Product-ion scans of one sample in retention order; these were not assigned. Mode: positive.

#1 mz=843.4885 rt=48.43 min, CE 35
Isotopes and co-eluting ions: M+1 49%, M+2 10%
m/z (Th)	Height [%]
439.3594	4
453.1751	7
533.2455	82
534.3634	21
551.2712	100
552.2102	24
681.4590	3
731.3682	4
745.3394	7
746.5044	3

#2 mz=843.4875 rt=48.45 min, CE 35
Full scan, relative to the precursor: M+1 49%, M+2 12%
m/z (Th)	Height [%]
439.2744	5
453.3051	8
469.2170	2
533.2325	80
534.2954	16
551.2742	100
552.3661	26
681.3541	4
731.3937	5
745.3365	7
746.4695	2

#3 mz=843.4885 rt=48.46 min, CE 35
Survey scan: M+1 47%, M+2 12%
m/z (Th)	Height [%]
439.2730	3
453.3206	8
533.2983	76
534.3041	16
551.2739	100
552.3508	25
681.4375	4
731.4105	4
745.3993	8

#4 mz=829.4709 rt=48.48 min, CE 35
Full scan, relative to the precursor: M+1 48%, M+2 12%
m/z (Th)	Height [%]
505.2451	100
506.2434	22
533.3364	5
537.1975	4
565.2457	56
566.2666	16
667.4682	3
797.5231	2

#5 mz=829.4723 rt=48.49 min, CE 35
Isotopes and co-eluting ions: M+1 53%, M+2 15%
m/z (Th)	Height [%]
505.2819	100
506.2378	22
533.3312	5
537.2084	7
565.2944	57
566.3928	13
667.4790	2
797.5491	4

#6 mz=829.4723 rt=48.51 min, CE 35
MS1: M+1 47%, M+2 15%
m/z (Th)	Height [%]
505.2684	100
506.2189	21
533.2314	4
537.2879	5
565.2959	52
566.3905	14
667.4612	2

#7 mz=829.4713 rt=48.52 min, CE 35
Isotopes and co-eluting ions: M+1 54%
m/z (Th)	Height [%]
505.2746	100
506.3362	20
533.2339	5
537.2782	7
565.2682	51
566.3449	13
667.4058	3

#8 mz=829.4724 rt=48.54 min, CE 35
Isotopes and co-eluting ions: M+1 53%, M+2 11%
m/z (Th)	Height [%]
505.2133	100
506.2035	21
533.2424	5
537.3298	8
565.2693	49
566.3162	13
667.4460	4

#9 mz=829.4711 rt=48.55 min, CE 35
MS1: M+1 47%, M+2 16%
m/z (Th)	Height [%]
505.2175	100
506.2832	18
533.2590	5
537.2583	10
565.2968	53
566.3018	13
667.4221	3

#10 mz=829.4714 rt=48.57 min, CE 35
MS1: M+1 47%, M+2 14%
m/z (Th)	Height [%]
505.2553	100
506.3431	19
533.2370	6
537.2006	11
538.4155	3
565.2607	51
566.3892	12
667.3557	3

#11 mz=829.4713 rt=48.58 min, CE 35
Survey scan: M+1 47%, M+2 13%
m/z (Th)	Height [%]
505.2493	100
506.2621	23
533.3047	11
537.2256	18
538.2765	4
565.2185	62
566.2654	16
667.4524	5

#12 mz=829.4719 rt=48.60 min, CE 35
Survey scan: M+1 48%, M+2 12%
m/z (Th)	Height [%]
505.2581	100
506.3529	22
533.2462	11
534.3011	4
537.2570	25
538.2555	6
565.2436	52
566.3019	12
667.5137	3
797.4221	2

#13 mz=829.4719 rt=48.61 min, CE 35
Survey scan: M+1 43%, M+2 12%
m/z (Th)	Height [%]
505.2432	100
506.3561	20
533.1996	18
534.3304	4
537.2897	36
538.3899	8
565.2964	52
566.3878	17
667.4931	2

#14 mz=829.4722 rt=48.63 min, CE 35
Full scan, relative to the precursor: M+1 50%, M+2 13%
m/z (Th)	Height [%]
505.2369	100
506.3974	24
533.2720	27
534.3164	7
537.2546	62
538.2612	13
565.2844	58
566.2684	15
667.4397	4

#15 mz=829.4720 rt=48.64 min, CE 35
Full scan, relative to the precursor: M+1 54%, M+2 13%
m/z (Th)	Height [%]
505.2437	100
506.2539	21
533.2249	40
534.2217	12
537.2916	91
538.3793	18
565.2921	54
566.2267	15
667.4707	4
797.5205	3

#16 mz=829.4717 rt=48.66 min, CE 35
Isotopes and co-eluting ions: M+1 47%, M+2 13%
m/z (Th)	Height [%]
505.2192	69
506.2873	19
533.2567	44
534.3436	9
537.2716	100
538.2415	22
565.2911	42
566.3488	11
667.3818	2
797.4393	2

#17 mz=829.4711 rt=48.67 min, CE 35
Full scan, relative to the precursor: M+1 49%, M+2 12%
m/z (Th)	Height [%]
505.2767	47
506.3926	10
533.2822	47
534.2690	12
537.2224	100
538.2415	27
565.2871	29
566.2726	8
667.4196	4

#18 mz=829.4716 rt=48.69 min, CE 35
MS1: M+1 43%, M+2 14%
m/z (Th)	Height [%]
505.2340	29
506.2629	7
533.2406	42
534.3251	11
537.2655	100
538.3030	25
565.3204	14
566.3716	4
667.4697	3

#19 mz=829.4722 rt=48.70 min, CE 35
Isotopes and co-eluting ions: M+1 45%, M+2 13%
m/z (Th)	Height [%]
505.3221	18
506.3576	4
533.2565	40
534.3711	10
537.2218	100
538.3367	21
565.2423	12
566.3372	3
667.4419	3

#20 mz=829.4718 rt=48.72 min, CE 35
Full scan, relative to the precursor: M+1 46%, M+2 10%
m/z (Th)	Height [%]
505.2650	17
506.2467	4
533.2646	40
534.3090	9
537.2495	100
538.2892	27
565.2433	8
667.3404	2

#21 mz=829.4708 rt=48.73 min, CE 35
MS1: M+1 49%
m/z (Th)	Height [%]
505.2704	14
506.3136	4
533.3284	44
534.3593	12
537.2469	100
538.3668	22
565.2893	8
667.4181	2

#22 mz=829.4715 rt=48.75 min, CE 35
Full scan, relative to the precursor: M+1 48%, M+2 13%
m/z (Th)	Height [%]
505.2567	15
506.3039	3
533.2669	49
534.3749	9
537.2340	100
538.4034	23
565.2695	9
667.4156	3

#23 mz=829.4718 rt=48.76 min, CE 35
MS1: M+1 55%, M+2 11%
m/z (Th)	Height [%]
505.2430	15
506.2552	2
533.2762	41
534.3403	10
537.2296	100
538.3106	23
565.3593	6
667.4758	2

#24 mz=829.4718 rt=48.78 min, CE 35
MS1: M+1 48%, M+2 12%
m/z (Th)	Height [%]
505.2690	15
506.3811	2
533.2415	41
534.2518	9
537.2635	100
538.2584	23
565.4181	6

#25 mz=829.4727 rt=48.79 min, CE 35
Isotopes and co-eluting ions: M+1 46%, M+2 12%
m/z (Th)	Height [%]
505.2642	15
506.2989	3
533.2584	39
534.2643	9
537.2620	100
538.2640	23
565.3140	8
566.3205	2
667.4361	3

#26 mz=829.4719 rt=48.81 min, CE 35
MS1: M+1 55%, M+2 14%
m/z (Th)	Height [%]
505.2820	17
506.2296	4
533.2655	40
534.3485	11
537.2788	100
538.3884	22
565.3163	11
667.4518	2

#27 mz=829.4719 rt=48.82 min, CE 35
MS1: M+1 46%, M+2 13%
m/z (Th)	Height [%]
505.2242	21
506.3277	5
533.2218	42
534.2394	9
537.2850	100
538.2812	23
565.2590	9
566.4174	3
667.3931	3

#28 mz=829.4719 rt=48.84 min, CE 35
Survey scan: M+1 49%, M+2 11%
m/z (Th)	Height [%]
505.2292	24
506.2230	5
533.2614	41
534.2257	12
537.2516	100
538.3027	25
565.3533	14
566.3815	3

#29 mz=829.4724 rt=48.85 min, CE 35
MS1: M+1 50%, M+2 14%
m/z (Th)	Height [%]
505.2084	22
506.3372	6
533.2768	42
534.3569	9
537.2775	100
538.3926	27
565.3082	12
566.4050	3
667.3676	2

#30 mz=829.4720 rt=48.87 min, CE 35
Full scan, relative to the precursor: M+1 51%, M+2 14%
m/z (Th)	Height [%]
505.2348	22
506.2578	5
533.2698	36
534.2661	9
537.2616	100
538.2421	20
565.3113	12
566.3459	3
667.3839	3

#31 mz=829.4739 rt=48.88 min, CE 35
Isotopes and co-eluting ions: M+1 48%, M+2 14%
m/z (Th)	Height [%]
505.3752	24
506.2932	4
533.2628	41
534.3224	10
537.2274	100
538.2548	20
565.2568	16
566.3748	4
583.3402	2
667.3611	5

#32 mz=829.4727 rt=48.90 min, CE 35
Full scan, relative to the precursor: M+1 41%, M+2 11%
m/z (Th)	Height [%]
505.2393	26
506.2397	7
533.2620	35
534.2462	9
537.2615	100
538.2582	22
565.2694	16
566.3115	3
667.4006	3

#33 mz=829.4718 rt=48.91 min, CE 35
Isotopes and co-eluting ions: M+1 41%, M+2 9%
m/z (Th)	Height [%]
505.2293	24
506.2126	5
533.2377	37
534.2542	7
537.2963	100
538.2856	21
565.3043	15
566.2603	5
667.4114	3

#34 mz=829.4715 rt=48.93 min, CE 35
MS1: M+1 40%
m/z (Th)	Height [%]
505.2288	27
506.2487	6
533.2861	38
534.3409	9
537.2493	100
538.3575	20
565.2852	15
566.2114	5

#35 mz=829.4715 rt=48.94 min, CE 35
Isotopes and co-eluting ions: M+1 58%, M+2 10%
m/z (Th)	Height [%]
505.2742	24
506.2643	5
533.2866	40
534.3249	8
537.2090	100
538.2560	24
565.2766	15
566.4000	2

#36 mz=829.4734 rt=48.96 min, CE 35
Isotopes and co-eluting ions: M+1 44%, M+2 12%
m/z (Th)	Height [%]
505.2489	32
506.4077	7
533.3110	35
534.3539	7
537.2681	100
538.2720	24
565.2603	20
566.2070	4
667.3480	3

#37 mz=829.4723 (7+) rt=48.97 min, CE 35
m/z (Th)	Height [%]
505.2493	45
506.3308	10
533.2714	34
534.3094	7
537.3016	100
538.3003	23
565.3347	23
566.3719	6
583.3877	4

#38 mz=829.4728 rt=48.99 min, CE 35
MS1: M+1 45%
m/z (Th)	Height [%]
505.2145	66
506.2951	17
533.2567	33
534.2617	10
537.2874	100
538.3794	23
565.2841	28
566.3673	7
583.3865	3
667.3955	4
798.3689	4

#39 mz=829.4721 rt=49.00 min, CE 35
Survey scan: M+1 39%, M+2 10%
m/z (Th)	Height [%]
505.2121	100
506.2703	21
533.2802	32
534.2430	9
537.2933	84
538.4011	21
565.2902	44
566.3224	10
583.3462	2
667.3596	3

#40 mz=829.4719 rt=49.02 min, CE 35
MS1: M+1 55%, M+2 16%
m/z (Th)	Height [%]
505.2573	100
506.3233	29
533.3009	29
534.3950	7
537.2540	67
538.3762	14
565.2794	55
566.3279	16
667.4307	5
797.5618	2

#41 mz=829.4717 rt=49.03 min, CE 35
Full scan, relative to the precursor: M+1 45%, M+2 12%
m/z (Th)	Height [%]
505.2621	100
506.2397	23
533.2616	14
534.3190	4
537.2587	32
538.3364	5
565.2899	47
566.4210	12
667.4747	3

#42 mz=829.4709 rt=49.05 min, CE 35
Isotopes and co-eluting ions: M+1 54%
m/z (Th)	Height [%]
505.1601	100
506.2232	20
533.2609	11
534.3992	3
537.2645	27
538.2640	6
565.2637	53
566.2239	11
667.4454	3
797.5022	2

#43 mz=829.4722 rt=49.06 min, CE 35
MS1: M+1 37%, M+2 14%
m/z (Th)	Height [%]
505.2884	100
506.2862	21
533.3625	7
537.2812	18
538.3527	4
565.3071	49
566.3576	9

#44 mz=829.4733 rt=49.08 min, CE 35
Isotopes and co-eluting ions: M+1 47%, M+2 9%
m/z (Th)	Height [%]
505.2179	100
506.1774	22
533.1713	5
537.2316	12
538.4056	2
565.2814	45
566.2451	12

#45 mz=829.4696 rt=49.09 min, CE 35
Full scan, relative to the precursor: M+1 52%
m/z (Th)	Height [%]
505.2003	100
506.3349	19
533.2869	4
537.3381	8
538.4230	2
565.3025	43
566.3977	9

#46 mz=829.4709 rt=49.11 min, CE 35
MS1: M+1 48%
m/z (Th)	Height [%]
347.2940	2
505.2216	100
506.2856	21
533.3031	3
537.2374	8
565.2876	46
566.3424	12
667.4952	2

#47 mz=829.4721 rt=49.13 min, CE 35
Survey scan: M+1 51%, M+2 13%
m/z (Th)	Height [%]
505.2174	100
506.2943	19
533.3746	2
537.2660	6
565.3527	46
566.3041	13
667.4230	2

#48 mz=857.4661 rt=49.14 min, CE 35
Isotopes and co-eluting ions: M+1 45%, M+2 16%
m/z (Th)	Height [%]
375.2652	3
505.2508	100
506.2429	25
533.3046	38
534.3129	9
565.2021	41
566.1647	12
593.2773	32
594.3232	7
695.4512	4
696.5651	2
797.3938	26
798.5192	10

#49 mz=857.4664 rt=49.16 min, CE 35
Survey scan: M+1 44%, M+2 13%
m/z (Th)	Height [%]
375.3347	2
505.2114	100
506.2962	22
533.2390	24
534.2809	6
565.2648	29
566.3325	8
593.2782	32
594.2593	10
695.5707	3
797.4609	20
798.4299	9

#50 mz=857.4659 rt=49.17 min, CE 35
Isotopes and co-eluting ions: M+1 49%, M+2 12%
m/z (Th)	Height [%]
375.3330	3
505.2901	100
506.3877	21
533.2598	23
534.2544	8
565.2330	25
566.4177	4
593.3450	33
594.4474	9
695.5139	4
797.4124	20
798.4821	11

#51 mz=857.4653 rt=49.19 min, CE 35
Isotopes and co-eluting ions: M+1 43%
m/z (Th)	Height [%]
375.2961	3
505.2378	100
506.3026	24
533.2853	22
534.2716	5
565.2341	22
566.2862	6
593.2880	38
594.3893	7
695.4838	2
797.4075	23
798.5438	10

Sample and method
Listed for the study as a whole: Arabidopsis thaliana, blank sample
MS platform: LTQ-FT (Thermo Fisher Scientific)
Sample: organism: Arabidopsis thaliana; genotype: wild-type; ecotype: Col-0; tissue: leaf
Data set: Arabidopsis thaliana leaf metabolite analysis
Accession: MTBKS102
